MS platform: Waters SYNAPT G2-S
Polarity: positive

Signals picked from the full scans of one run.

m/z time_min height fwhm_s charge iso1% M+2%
173.132 4.49 1.0e3 17 - - -
155.086 4.49 8.5e2 28 - - -
179.106 4.49 8.3e2 28 - - -
229.156 4.49 8.1e2 13 - - -
123.045 4.49 7.4e2 28 - - -
337.161 4.49 6.2e2 43 - - -
185.132 4.49 6.1e2 48 - - -
339.177 4.49 5.9e2 56 - - -
177.128 4.55 2.9e3 17 - - -
201.127 4.55 2.7e3 25 - - -
195.138 4.55 2.7e3 28 - - -
301.161 4.55 2.6e3 20 - - -
459.117 4.55 1.1e3 32 - - -
232.996 4.55 1.1e3 28 - - -
243.062 4.55 9.2e2 23 - - -
311.089 4.55 8.6e2 28 - - -
207.138 4.55 8.4e2 25 - - -
202.047 4.55 5.5e2 36 - - -
269.103 4.55 4.2e2 53 - - -
453.208 4.63 2.2e3 40 - - -
309.167 4.63 1.9e3 28 - - -
137.060 4.63 1.8e3 17 - - -
291.157 4.63 1.2e3 28 - - -
227.126 4.69 2.9e3 16 - - -
235.133 4.69 1.7e3 20 - - -
387.161 4.69 1.5e3 25 - - -
148.112 4.69 1.3e3 20 - - -
431.127 4.69 6.5e2 52 - - -
193.133 4.69 4.8e2 56 - - -
533.234 4.77 2.9e3 15 - - -
407.106 4.77 2.0e3 32 - - -
299.200 4.77 1.3e3 12 - - -
253.195 4.77 9.5e2 48 - - -
393.139 4.77 6.1e2 28 - - -
349.096 4.77 5.8e2 36 - - -
197.131 4.77 4.6e2 20 - - -
110.975 4.77 3.0e2 36 - - -
457.203 4.82 2.1e3 31 - - -
150.915 4.82 3.0e2 51 - - -
356.242 4.88 1.6e3 15 - - -
307.152 4.88 1.5e3 48 - - -
211.132 4.88 1.2e3 28 - - -
479.116 4.88 1.1e3 25 - - -
144.992 4.88 8.9e2 129 - - -
393.149 4.88 7.7e2 33 - - -
445.107 4.88 5.2e2 40 - - -
184.885 4.88 4.2e2 33 - - -
307.115 4.96 2.8e3 25 - - -
233.152 4.96 2.3e3 16 - - -
163.075 4.96 2.2e3 16 - - -
289.144 4.96 1.1e3 33 - - -
218.928 4.96 1.0e3 121 - - -
223.907 4.96 8.0e2 89 - - -
237.935 4.96 5.9e2 64 - - -
447.122 4.96 5.8e2 33 - - -
116.975 4.96 4.1e2 64 - - -
145.930 4.96 4.0e2 56 - - -
469.167 4.96 2.7e2 36 - - -
413.140 5.02 2.8e3 13 - - -
425.177 5.02 9.9e2 16 - - -
179.917 5.02 5.0e2 43 - - -
149.097 5.10 2.8e3 16 - - -
449.177 5.10 2.5e3 16 - - -
391.133 5.10 2.2e3 16 - - -
203.068 5.10 1.7e3 25 - - -
163.111 5.10 1.7e3 16 - - -
180.102 5.10 1.7e3 25 - - -
121.101 5.10 1.4e3 20 - - -
305.184 5.10 1.4e3 25 - - -
245.118 5.10 1.4e3 13 - - -
173.096 5.10 1.3e3 16 - - -
129.070 5.10 5.8e2 40 - - -
209.928 5.10 5.7e2 141 - - -
192.949 5.10 5.1e2 108 - - -
321.142 5.10 4.8e2 48 - - -
220.112 5.10 3.8e2 44 - - -
329.134 5.10 2.5e2 40 - - -
181.086 5.15 2.8e3 13 - - -
265.142 5.15 2.7e3 16 - - -
112.956 5.15 9.0e2 174 - - -
114.971 5.15 8.8e2 76 - - -
449.141 5.15 8.1e2 20 - - -
191.940 5.15 6.7e2 169 - - -
357.840 5.15 3.7e2 36 - - -
135.993 5.15 3.7e2 33 - - -
185.114 5.15 2.8e2 21 - - -
385.146 5.23 2.7e3 20 - - -
305.101 5.23 1.7e3 28 - - -
218.928 5.23 1.3e3 60 - - -
177.054 5.23 9.6e2 33 - - -
130.966 5.23 9.6e2 166 - - -
521.232 5.23 3.9e2 33 - - -
167.035 5.23 2.9e2 43 - - -
149.906 5.23 2.7e2 36 - - -
288.920 5.23 2.5e2 23 - - -
335.146 5.23 2.5e2 28 - - -
268.910 5.29 1.7e3 68 - - -
236.938 5.29 1.1e3 89 - - -
159.957 5.29 1.1e3 113 - - -
245.895 5.29 1.1e3 28 - - -
